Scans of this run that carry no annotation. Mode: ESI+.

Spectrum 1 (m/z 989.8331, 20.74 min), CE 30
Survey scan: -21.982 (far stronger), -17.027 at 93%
| Peak m/z | Abundance |
| :-: | :-: |
| 142.0460 | 88 |
| 199.8608 | 91 |
| 238.8043 | 90 |
| 409.9656 | 94 |
| 450.0314 | 100 |

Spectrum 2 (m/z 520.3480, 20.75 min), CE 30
| Peak m/z | Abundance |
| :-: | :-: |
| 77.1034 | 14 |
| 88.1118 | 100 |
| 102.1276 | 32 |
| 411.9039 | 15 |

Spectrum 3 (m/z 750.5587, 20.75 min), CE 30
| Peak m/z | Abundance |
| :-: | :-: |
| 88.1119 | 100 |
| 101.0291 | 3 |
| 102.1270 | 5 |
| 720.8506 | 3 |

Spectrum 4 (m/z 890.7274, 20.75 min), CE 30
| Peak m/z | Abundance |
| :-: | :-: |
| 95.0862 | 12 |
| 98.9705 | 9 |
| 100.1125 | 7 |
| 102.1278 | 31 |
| 172.2116 | 8 |
| 589.5201 | 28 |
| 590.5158 | 8 |
| 603.5377 | 11 |
| 735.9736 | 9 |
| 890.7271 | 100 |

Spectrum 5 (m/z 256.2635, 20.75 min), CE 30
| Peak m/z | Abundance |
| :-: | :-: |
| 67.0792 | 11 |
| 72.9900 | 11 |
| 256.2635 | 100 |

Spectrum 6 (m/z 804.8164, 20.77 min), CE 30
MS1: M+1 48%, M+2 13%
| Peak m/z | Abundance |
| :-: | :-: |
| 95.8810 | 5 |
| 102.1275 | 100 |
| 106.0558 | 5 |
| 124.8701 | 5 |
| 184.0752 | 7 |
| 287.9665 | 5 |
| 304.7854 | 5 |
| 400.2379 | 5 |
| 588.9917 | 5 |
| 724.9736 | 5 |

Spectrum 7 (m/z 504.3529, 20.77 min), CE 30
| Peak m/z | Abundance |
| :-: | :-: |
| 58.7302 | 13 |
| 65.7134 | 16 |
| 88.1119 | 100 |
| 94.3311 | 13 |
| 102.1276 | 41 |
| 120.6782 | 13 |

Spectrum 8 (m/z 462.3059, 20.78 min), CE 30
| Peak m/z | Abundance |
| :-: | :-: |
| 60.4641 | 14 |
| 88.1120 | 100 |
| 102.1279 | 36 |
| 112.0261 | 12 |
| 163.5581 | 11 |
| 216.5948 | 14 |
| 268.4167 | 12 |

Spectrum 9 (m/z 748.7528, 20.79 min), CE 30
| Peak m/z | Abundance |
| :-: | :-: |
| 89.0598 | 100 |
| 97.1015 | 97 |
| 415.2578 | 84 |
| 437.6603 | 86 |

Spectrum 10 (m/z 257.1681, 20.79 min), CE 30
| Peak m/z | Abundance |
| :-: | :-: |
| 175.0898 | 14 |
| 179.0170 | 12 |
| 257.1674 | 100 |

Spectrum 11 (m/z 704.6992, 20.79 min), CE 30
| Peak m/z | Abundance |
| :-: | :-: |
| 80.0604 | 43 |
| 83.0858 | 83 |
| 87.0992 | 48 |
| 95.0854 | 84 |
| 97.1011 | 100 |
| 109.1016 | 61 |
| 111.1168 | 61 |
| 117.8406 | 48 |
| 132.1733 | 45 |
| 335.8730 | 46 |
| 590.4422 | 51 |

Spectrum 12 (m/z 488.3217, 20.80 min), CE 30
| Peak m/z | Abundance |
| :-: | :-: |
| 53.9090 | 27 |
| 88.1121 | 100 |
| 102.1279 | 68 |
| 103.2909 | 20 |
| 171.3848 | 26 |
| 175.5240 | 21 |

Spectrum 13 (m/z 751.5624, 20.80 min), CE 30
| Peak m/z | Abundance |
| :-: | :-: |
| 88.1120 | 100 |
| 89.1153 | 16 |
| 245.8448 | 7 |
| 403.2816 | 7 |
| 451.8116 | 7 |

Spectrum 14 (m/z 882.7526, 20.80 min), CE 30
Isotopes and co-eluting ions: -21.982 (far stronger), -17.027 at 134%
| Peak m/z | Abundance |
| :-: | :-: |
| 95.0855 | 33 |
| 102.1278 | 26 |
| 109.1012 | 26 |
| 121.1014 | 18 |
| 123.1171 | 22 |
| 145.1015 | 20 |
| 149.1332 | 15 |
| 261.2217 | 28 |
| 405.3886 | 16 |
| 600.5109 | 31 |
| 657.4395 | 16 |
| 662.7651 | 17 |
| 882.7604 | 100 |

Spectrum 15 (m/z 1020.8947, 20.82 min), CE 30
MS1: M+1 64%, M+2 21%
| Peak m/z | Abundance |
| :-: | :-: |
| 142.0786 | 81 |
| 231.7396 | 83 |
| 285.4054 | 100 |
| 797.2501 | 79 |

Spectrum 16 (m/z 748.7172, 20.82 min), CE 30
| Peak m/z | Abundance |
| :-: | :-: |
| 95.3220 | 75 |
| 100.5338 | 86 |
| 146.0076 | 91 |
| 151.3491 | 100 |
| 245.6681 | 90 |
| 455.0988 | 94 |
| 495.2272 | 89 |

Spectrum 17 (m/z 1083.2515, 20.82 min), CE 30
| Peak m/z | Abundance |
| :-: | :-: |
| 196.7823 | 83 |
| 199.9828 | 82 |
| 211.1331 | 100 |
| 333.0010 | 100 |
| 531.8756 | 93 |
| 541.0154 | 92 |

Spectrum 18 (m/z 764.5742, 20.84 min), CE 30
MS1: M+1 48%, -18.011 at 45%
| Peak m/z | Abundance |
| :-: | :-: |
| 102.1275 | 100 |
| 119.9071 | 2 |
| 303.7789 | 3 |
| 401.9378 | 3 |
| 642.3615 | 3 |

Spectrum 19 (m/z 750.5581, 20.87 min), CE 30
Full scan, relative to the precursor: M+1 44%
| Peak m/z | Abundance |
| :-: | :-: |
| 88.1119 | 100 |
| 107.2407 | 4 |
| 442.7699 | 4 |

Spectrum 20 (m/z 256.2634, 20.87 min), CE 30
| Peak m/z | Abundance |
| :-: | :-: |
| 111.0517 | 11 |
| 138.1395 | 11 |
| 140.9775 | 11 |
| 211.1102 | 13 |
| 256.2624 | 100 |

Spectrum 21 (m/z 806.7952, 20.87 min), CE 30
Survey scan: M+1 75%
| Peak m/z | Abundance |
| :-: | :-: |
| 88.1120 | 100 |
| 101.9270 | 42 |
| 184.0742 | 80 |
| 252.9216 | 43 |
| 373.6609 | 49 |

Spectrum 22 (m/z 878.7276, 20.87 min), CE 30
| Peak m/z | Abundance |
| :-: | :-: |
| 102.1283 | 14 |
| 173.0238 | 11 |
| 362.4386 | 11 |
| 425.0719 | 13 |
| 588.5040 | 14 |
| 878.7328 | 100 |

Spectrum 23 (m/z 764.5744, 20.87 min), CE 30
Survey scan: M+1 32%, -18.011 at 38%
| Peak m/z | Abundance |
| :-: | :-: |
| 102.1275 | 100 |
| 103.1319 | 9 |
| 231.7656 | 6 |
| 406.9139 | 5 |

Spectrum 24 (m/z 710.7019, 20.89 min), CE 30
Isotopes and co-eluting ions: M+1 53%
| Peak m/z | Abundance |
| :-: | :-: |
| 159.9261 | 99 |
| 169.0613 | 89 |
| 221.8611 | 99 |
| 388.3544 | 98 |
| 630.0505 | 100 |

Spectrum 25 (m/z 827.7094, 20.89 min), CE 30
| Peak m/z | Abundance |
| :-: | :-: |
| 184.0741 | 20 |
| 238.7635 | 17 |
| 585.4819 | 18 |
| 827.7159 | 100 |

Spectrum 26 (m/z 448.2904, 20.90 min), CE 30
| Peak m/z | Abundance |
| :-: | :-: |
| 85.9326 | 20 |
| 88.1121 | 100 |
| 102.1277 | 37 |
| 111.9149 | 19 |

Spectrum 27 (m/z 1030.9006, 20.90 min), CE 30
| Peak m/z | Abundance |
| :-: | :-: |
| 191.8022 | 95 |
| 201.2210 | 100 |
| 606.9812 | 91 |

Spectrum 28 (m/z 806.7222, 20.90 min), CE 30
| Peak m/z | Abundance |
| :-: | :-: |
| 88.1119 | 100 |
| 100.9291 | 15 |
| 110.0124 | 15 |
| 157.8589 | 14 |
| 184.0733 | 45 |
| 290.0458 | 14 |
| 304.9955 | 14 |
| 406.2977 | 15 |
| 725.3583 | 15 |
| 778.7678 | 15 |

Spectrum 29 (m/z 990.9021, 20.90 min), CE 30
| Peak m/z | Abundance |
| :-: | :-: |
| 108.4967 | 86 |
| 224.3932 | 85 |
| 228.3065 | 94 |
| 283.3052 | 79 |
| 410.8022 | 91 |
| 459.2296 | 100 |

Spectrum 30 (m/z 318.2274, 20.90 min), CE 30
| Peak m/z | Abundance |
| :-: | :-: |
| 140.6061 | 95 |
| 233.1392 | 100 |

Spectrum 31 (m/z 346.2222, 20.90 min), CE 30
| Peak m/z | Abundance |
| :-: | :-: |
| 52.7314 | 76 |
| 57.6890 | 75 |
| 57.7043 | 94 |
| 93.5939 | 89 |
| 94.0436 | 100 |
| 101.0170 | 80 |
| 115.6621 | 86 |
| 165.2205 | 86 |

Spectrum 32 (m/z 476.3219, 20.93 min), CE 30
| Peak m/z | Abundance |
| :-: | :-: |
| 64.3791 | 30 |
| 88.1119 | 100 |
| 102.1273 | 56 |
| 188.5475 | 23 |
| 292.3745 | 32 |
| 391.9031 | 26 |

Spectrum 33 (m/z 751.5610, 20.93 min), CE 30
| Peak m/z | Abundance |
| :-: | :-: |
| 88.1119 | 100 |
| 89.1157 | 14 |
| 89.6456 | 11 |
| 101.2352 | 11 |
| 102.4681 | 11 |
| 419.2887 | 12 |

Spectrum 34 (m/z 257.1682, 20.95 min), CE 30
| Peak m/z | Abundance |
| :-: | :-: |
| 53.9514 | 15 |
| 175.0896 | 18 |
| 257.1676 | 100 |

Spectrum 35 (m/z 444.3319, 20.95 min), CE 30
| Peak m/z | Abundance |
| :-: | :-: |
| 88.1120 | 100 |
| 107.6858 | 41 |
| 137.3773 | 42 |
| 246.1551 | 41 |
| 257.6547 | 43 |

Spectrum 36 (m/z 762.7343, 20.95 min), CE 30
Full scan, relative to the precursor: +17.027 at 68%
| Peak m/z | Abundance |
| :-: | :-: |
| 125.8591 | 92 |
| 158.6037 | 93 |
| 259.4724 | 98 |
| 314.8981 | 100 |
| 356.9422 | 98 |

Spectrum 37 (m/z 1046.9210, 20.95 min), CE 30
| Peak m/z | Abundance |
| :-: | :-: |
| 290.7888 | 95 |
| 295.1685 | 86 |
| 331.0001 | 85 |
| 830.2555 | 98 |
| 1003.5576 | 100 |

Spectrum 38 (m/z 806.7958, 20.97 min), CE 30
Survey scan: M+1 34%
| Peak m/z | Abundance |
| :-: | :-: |
| 88.1120 | 100 |
| 96.3383 | 20 |
| 135.2183 | 19 |
| 184.0731 | 87 |
| 268.8613 | 18 |

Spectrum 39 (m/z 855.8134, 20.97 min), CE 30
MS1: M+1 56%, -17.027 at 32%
| Peak m/z | Abundance |
| :-: | :-: |
| 232.8100 | 70 |
| 250.2529 | 100 |
| 842.0048 | 76 |

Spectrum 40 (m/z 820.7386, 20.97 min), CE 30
| Peak m/z | Abundance |
| :-: | :-: |
| 102.1277 | 32 |
| 135.1159 | 13 |
| 137.1340 | 13 |
| 184.0727 | 48 |
| 184.8449 | 14 |
| 269.9429 | 12 |
| 288.6878 | 13 |
| 329.3239 | 13 |
| 535.4732 | 100 |
| 575.5118 | 31 |
| 808.6065 | 15 |

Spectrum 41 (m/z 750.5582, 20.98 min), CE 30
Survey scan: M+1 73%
| Peak m/z | Abundance |
| :-: | :-: |
| 88.1119 | 100 |
| 93.3911 | 5 |
| 111.9668 | 6 |
| 246.6765 | 6 |
| 256.7868 | 5 |

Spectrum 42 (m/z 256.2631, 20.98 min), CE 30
| Peak m/z | Abundance |
| :-: | :-: |
| 61.2838 | 12 |
| 194.0094 | 14 |
| 251.8299 | 14 |
| 256.2634 | 100 |

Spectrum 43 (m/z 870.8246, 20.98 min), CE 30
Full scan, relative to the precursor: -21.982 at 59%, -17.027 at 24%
| Peak m/z | Abundance |
| :-: | :-: |
| 165.9350 | 100 |
| 714.3957 | 86 |
| 734.0895 | 96 |

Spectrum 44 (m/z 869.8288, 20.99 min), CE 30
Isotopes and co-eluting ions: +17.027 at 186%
| Peak m/z | Abundance |
| :-: | :-: |
| 210.8609 | 81 |
| 253.0449 | 100 |
| 325.2768 | 90 |
| 480.0573 | 95 |
| 637.2686 | 98 |
| 783.9630 | 92 |

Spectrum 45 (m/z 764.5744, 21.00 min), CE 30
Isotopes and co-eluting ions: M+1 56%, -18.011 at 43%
| Peak m/z | Abundance |
| :-: | :-: |
| 88.1123 | 4 |
| 102.1275 | 100 |
| 614.9304 | 4 |
| 707.8821 | 4 |

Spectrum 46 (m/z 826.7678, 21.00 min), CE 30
| Peak m/z | Abundance |
| :-: | :-: |
| 88.1104 | 55 |
| 89.8935 | 54 |
| 95.0856 | 100 |
| 109.1013 | 83 |
| 128.8695 | 56 |
| 619.7244 | 60 |

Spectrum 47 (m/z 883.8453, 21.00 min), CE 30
| Peak m/z | Abundance |
| :-: | :-: |
| 95.0855 | 100 |
| 109.1011 | 65 |
| 135.1169 | 55 |
| 289.2529 | 88 |
| 387.3621 | 29 |
| 484.9032 | 26 |
| 577.5211 | 43 |
| 599.5016 | 32 |

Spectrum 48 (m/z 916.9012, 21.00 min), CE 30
| Peak m/z | Abundance |
| :-: | :-: |
| 102.1277 | 100 |
| 134.0802 | 41 |
| 135.1164 | 53 |
| 181.7867 | 37 |
| 227.9971 | 42 |
| 403.3809 | 38 |
| 602.5193 | 56 |
| 617.5407 | 88 |
| 619.5526 | 46 |

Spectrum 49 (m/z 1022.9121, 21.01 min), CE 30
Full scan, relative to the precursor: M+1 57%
| Peak m/z | Abundance |
| :-: | :-: |
| 116.9064 | 100 |
| 123.1474 | 94 |
| 191.2365 | 82 |
| 617.8419 | 90 |

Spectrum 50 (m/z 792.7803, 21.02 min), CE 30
| Peak m/z | Abundance |
| :-: | :-: |
| 86.8465 | 42 |
| 89.1333 | 48 |
| 102.1274 | 100 |
| 152.2798 | 44 |
| 184.0730 | 60 |
| 486.4616 | 54 |

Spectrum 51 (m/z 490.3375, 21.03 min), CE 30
| Peak m/z | Abundance |
| :-: | :-: |
| 55.9695 | 45 |
| 88.1119 | 100 |
| 102.1275 | 72 |
| 112.1030 | 42 |

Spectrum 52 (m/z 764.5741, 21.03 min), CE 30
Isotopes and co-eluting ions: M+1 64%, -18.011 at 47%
| Peak m/z | Abundance |
| :-: | :-: |
| 81.4072 | 7 |
| 101.3540 | 7 |
| 102.1274 | 100 |
| 103.1314 | 11 |
| 162.6122 | 8 |
| 411.7539 | 6 |

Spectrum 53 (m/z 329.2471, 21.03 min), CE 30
| Peak m/z | Abundance |
| :-: | :-: |
| 88.1119 | 35 |
| 102.1277 | 100 |

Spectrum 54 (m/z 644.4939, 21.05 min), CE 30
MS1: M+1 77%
| Peak m/z | Abundance |
| :-: | :-: |
| 88.1119 | 28 |
| 89.0596 | 78 |
| 133.0855 | 100 |
| 238.1539 | 19 |

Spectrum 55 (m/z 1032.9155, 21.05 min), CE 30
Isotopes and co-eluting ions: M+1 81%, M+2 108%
| Peak m/z | Abundance |
| :-: | :-: |
| 111.1167 | 66 |
| 473.0766 | 47 |
| 509.8167 | 46 |
| 589.5186 | 100 |
| 733.6364 | 74 |
| 747.6566 | 81 |

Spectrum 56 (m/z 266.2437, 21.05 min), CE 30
| Peak m/z | Abundance |
| :-: | :-: |
| 56.9277 | 4 |
| 58.9820 | 4 |
| 94.9470 | 5 |
| 102.1275 | 100 |
| 127.9248 | 5 |

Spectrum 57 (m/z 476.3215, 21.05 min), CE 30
| Peak m/z | Abundance |
| :-: | :-: |
| 86.6642 | 35 |
| 88.1119 | 100 |
| 102.1277 | 86 |
| 104.9904 | 33 |
| 105.3356 | 34 |
| 136.3904 | 33 |

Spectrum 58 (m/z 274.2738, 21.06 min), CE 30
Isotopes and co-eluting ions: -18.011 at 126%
| Peak m/z | Abundance |
| :-: | :-: |
| 69.7586 | 19 |
| 82.2463 | 21 |
| 103.8999 | 19 |
| 110.3724 | 20 |
| 274.2736 | 100 |

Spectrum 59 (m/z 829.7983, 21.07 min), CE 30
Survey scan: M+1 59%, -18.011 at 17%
| Peak m/z | Abundance |
| :-: | :-: |
| 161.1710 | 9 |
| 165.0263 | 10 |
| 188.9189 | 9 |
| 195.9927 | 9 |
| 225.2191 | 8 |
| 364.9548 | 8 |
| 523.4738 | 37 |
| 570.5470 | 100 |
| 608.9356 | 9 |
| 793.1500 | 9 |
| 798.9208 | 9 |

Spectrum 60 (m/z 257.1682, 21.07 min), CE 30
| Peak m/z | Abundance |
| :-: | :-: |
| 249.7566 | 20 |
| 257.1685 | 100 |

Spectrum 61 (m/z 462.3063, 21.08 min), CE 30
| Peak m/z | Abundance |
| :-: | :-: |
| 61.9129 | 29 |
| 68.5036 | 29 |
| 68.7751 | 31 |
| 74.1814 | 29 |
| 88.1119 | 100 |
| 98.4076 | 33 |
| 102.1277 | 29 |

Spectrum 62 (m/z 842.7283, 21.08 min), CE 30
| Peak m/z | Abundance |
| :-: | :-: |
| 152.9955 | 33 |
| 157.1270 | 32 |
| 165.9446 | 35 |
| 227.0524 | 34 |
| 241.0691 | 34 |
| 419.2978 | 35 |
| 444.5119 | 33 |
| 842.7238 | 100 |

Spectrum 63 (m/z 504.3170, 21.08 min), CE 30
| Peak m/z | Abundance |
| :-: | :-: |
| 63.9673 | 33 |
| 67.0258 | 27 |
| 88.1121 | 100 |
| 102.1279 | 60 |
| 438.4235 | 38 |

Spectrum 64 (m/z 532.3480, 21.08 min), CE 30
| Peak m/z | Abundance |
| :-: | :-: |
| 83.9861 | 47 |
| 88.1120 | 100 |
| 102.1280 | 98 |
| 112.0462 | 54 |
| 327.0662 | 54 |
| 338.2320 | 60 |
| 520.1882 | 52 |

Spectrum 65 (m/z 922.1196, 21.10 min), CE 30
| Peak m/z | Abundance |
| :-: | :-: |
| 102.1275 | 100 |
| 103.1315 | 16 |
| 208.9169 | 4 |
| 285.2219 | 8 |
| 579.3746 | 5 |

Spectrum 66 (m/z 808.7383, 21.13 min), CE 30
| Peak m/z | Abundance |
| :-: | :-: |
| 86.4739 | 73 |
| 88.1118 | 89 |
| 144.5668 | 80 |
| 158.2661 | 68 |
| 184.0735 | 100 |
| 539.2075 | 78 |

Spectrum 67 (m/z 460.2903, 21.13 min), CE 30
| Peak m/z | Abundance |
| :-: | :-: |
| 88.1121 | 100 |
| 102.1275 | 90 |
| 119.0851 | 42 |
| 159.0656 | 95 |

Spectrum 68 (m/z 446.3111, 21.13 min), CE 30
| Peak m/z | Abundance |
| :-: | :-: |
| 56.0296 | 27 |
| 88.1122 | 100 |
| 102.1276 | 28 |
| 211.7962 | 24 |

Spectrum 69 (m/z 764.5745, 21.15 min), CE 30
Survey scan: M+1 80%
| Peak m/z | Abundance |
| :-: | :-: |
| 102.1275 | 100 |
| 153.0520 | 4 |
| 285.7060 | 3 |
| 719.3060 | 4 |

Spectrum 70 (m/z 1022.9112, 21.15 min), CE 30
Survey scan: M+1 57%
| Peak m/z | Abundance |
| :-: | :-: |
| 149.5534 | 84 |
| 156.6392 | 88 |
| 166.4172 | 91 |
| 226.0803 | 100 |
| 321.6443 | 95 |
| 468.0275 | 98 |

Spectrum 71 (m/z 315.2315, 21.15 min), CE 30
| Peak m/z | Abundance |
| :-: | :-: |
| 52.5477 | 22 |
| 57.9120 | 24 |
| 61.8811 | 23 |
| 88.1121 | 100 |
| 102.1271 | 25 |
| 122.6124 | 23 |
| 196.7293 | 22 |

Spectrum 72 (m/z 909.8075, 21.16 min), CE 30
| Peak m/z | Abundance |
| :-: | :-: |
| 102.1276 | 100 |
| 148.1546 | 15 |
| 214.0838 | 16 |
| 269.9336 | 15 |
| 571.8650 | 15 |

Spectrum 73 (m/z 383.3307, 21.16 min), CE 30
| Peak m/z | Abundance |
| :-: | :-: |
| 88.1124 | 24 |
| 91.8810 | 25 |
| 228.8372 | 22 |
| 352.6679 | 25 |
| 383.3312 | 100 |

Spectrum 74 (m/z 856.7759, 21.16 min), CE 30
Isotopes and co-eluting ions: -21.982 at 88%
| Peak m/z | Abundance |
| :-: | :-: |
| 232.7895 | 100 |
| 680.1691 | 85 |
| 683.3505 | 81 |
| 719.4999 | 86 |
| 742.8788 | 84 |

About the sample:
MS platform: Thermo Orbitrap ID-X Tribrid
Study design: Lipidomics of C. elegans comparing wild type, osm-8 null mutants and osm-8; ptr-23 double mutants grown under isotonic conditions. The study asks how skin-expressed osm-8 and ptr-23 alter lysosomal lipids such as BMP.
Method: positive mode lipidomics, C18
Run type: pooled QC
Sample: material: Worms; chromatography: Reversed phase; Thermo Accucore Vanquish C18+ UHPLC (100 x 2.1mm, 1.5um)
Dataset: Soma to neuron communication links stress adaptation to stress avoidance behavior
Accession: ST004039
